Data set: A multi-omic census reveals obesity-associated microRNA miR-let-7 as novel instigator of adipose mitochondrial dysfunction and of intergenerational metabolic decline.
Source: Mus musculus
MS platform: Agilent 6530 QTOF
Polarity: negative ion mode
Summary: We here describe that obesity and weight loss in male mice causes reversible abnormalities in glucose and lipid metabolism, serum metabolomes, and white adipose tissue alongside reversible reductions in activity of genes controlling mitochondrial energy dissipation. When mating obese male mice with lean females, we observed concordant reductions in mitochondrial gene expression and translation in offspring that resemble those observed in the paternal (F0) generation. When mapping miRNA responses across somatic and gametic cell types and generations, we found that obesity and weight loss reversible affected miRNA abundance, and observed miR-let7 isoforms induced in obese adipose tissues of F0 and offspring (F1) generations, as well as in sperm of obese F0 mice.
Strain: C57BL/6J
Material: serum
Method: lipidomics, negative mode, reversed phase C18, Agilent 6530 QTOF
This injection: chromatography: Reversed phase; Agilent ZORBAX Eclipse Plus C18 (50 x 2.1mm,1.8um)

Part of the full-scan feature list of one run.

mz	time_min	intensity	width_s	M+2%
482.150	2.07	1.2e3	36	-
239.058	2.07	1.2e3	2	-
417.309	2.07	1.1e3	6	-
203.029	2.07	1.2e3	18	-
403.124	2.07	1.2e3	6	-
337.222	2.08	1.4e3	14	-
690.394	2.08	1.2e3	9	-
217.122	2.10	2.2e3	15	-
599.362	2.10	1.2e3	11	-
223.141	2.10	1.2e3	8	-
312.178	2.11	1.8e3	8	-
543.296	2.11	1.2e3	6	-
467.193	2.12	2.8e3	6	-
549.196	2.12	1.9e3	7	-
637.216	2.12	1.3e3	9	-
174.002	2.12	3.3e3	50	-
385.189	2.12	2.4e3	8	-
631.199	2.12	1.8e3	6	-
325.182	2.12	1.6e3	11	-
454.115	2.12	1.3e3	3	-
713.199	2.12	1.2e3	7	-
363.175	2.13	2.3e3	8	-
401.141	2.13	1.6e3	6	-
555.212	2.14	2.4e3	6	-
219.004	2.14	1.3e3	10	-
500.174	2.14	1.2e3	13	-
377.095	2.14	1.1e3	10	-
392.210	2.15	1.9e3	8	-
101.002	2.16	2.0e3	41	-
358.999	2.16	1.5e3	27	-
321.003	2.16	1.2e3	12	-
384.311	2.17	2.8e3	8	-
621.000	2.17	1.5e3	32	-
339.209	2.17	1.2e3	5	-
653.403	2.18	1.4e3	6	-
150.998	2.20	1.6e3	85	-
477.306	2.21	1.4e3	7	-
282.251	2.21	1.3e3	60	-
477.302	2.21	1.5e3	4	-
221.015	2.22	1.6e3	8	-
